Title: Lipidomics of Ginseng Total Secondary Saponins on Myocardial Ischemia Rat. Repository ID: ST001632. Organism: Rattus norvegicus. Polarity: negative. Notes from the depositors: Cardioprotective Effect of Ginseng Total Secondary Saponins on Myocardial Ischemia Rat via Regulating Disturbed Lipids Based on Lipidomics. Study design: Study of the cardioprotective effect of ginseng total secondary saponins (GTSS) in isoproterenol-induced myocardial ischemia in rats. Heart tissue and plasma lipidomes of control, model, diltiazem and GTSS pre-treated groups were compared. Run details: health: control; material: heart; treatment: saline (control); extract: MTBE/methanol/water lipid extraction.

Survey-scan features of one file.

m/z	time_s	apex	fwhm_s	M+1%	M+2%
1054.540	468	1.1e4	5	-	-
1027.575	469	4.1e4	6	69	22
522.283	469	1.2e4	6	-	-
972.535	470	9.8e4	6	51	13
967.508	470	8.1e4	6	57	18
948.535	470	6.6e4	6	54	15
943.509	471	2.0e5	7	54	16
919.510	471	1.9e5	6	50	14
895.510	471	4.9e4	6	52	-
998.547	471	3.7e4	8	64	17
995.608	471	3.7e4	6	58	20
484.275	471	2.4e4	4	-	-
942.582	472	2.9e4	5	53	16
984.555	472	2.2e4	8	55	17
990.581	472	1.3e4	6	50	-
540.330	473	2.9e5	6	24	-
955.529	473	1.3e5	7	46	14
966.581	473	5.5e4	5	43	14
931.530	473	4.9e4	7	50	16
978.602	473	3.3e4	5	50	18
1035.662	473	1.4e4	4	-	-
597.303	473	1.4e4	10	-	-
608.317	473	1.2e4	6	-	-
471.251	474	2.7e5	7	27	3
447.251	474	7.9e4	8	24	-
590.345	474	4.2e4	6	34	-
539.238	474	2.2e4	10	29	-
614.345	475	4.8e4	6	34	-
967.550	475	4.6e4	6	42	13
483.272	476	3.2e5	8	26	2
452.278	477	6.6e4	6	20	-
936.557	477	4.2e4	5	46	10
924.536	477	3.7e4	5	44	13
900.535	477	1.9e4	5	-	-
979.578	478	4.0e4	5	53	14
1010.572	478	3.0e4	6	54	-
905.562	478	2.8e4	4	43	-
551.259	478	2.2e4	8	-	-
520.265	478	1.7e4	6	30	-
526.293	479	3.6e5	5	29	3
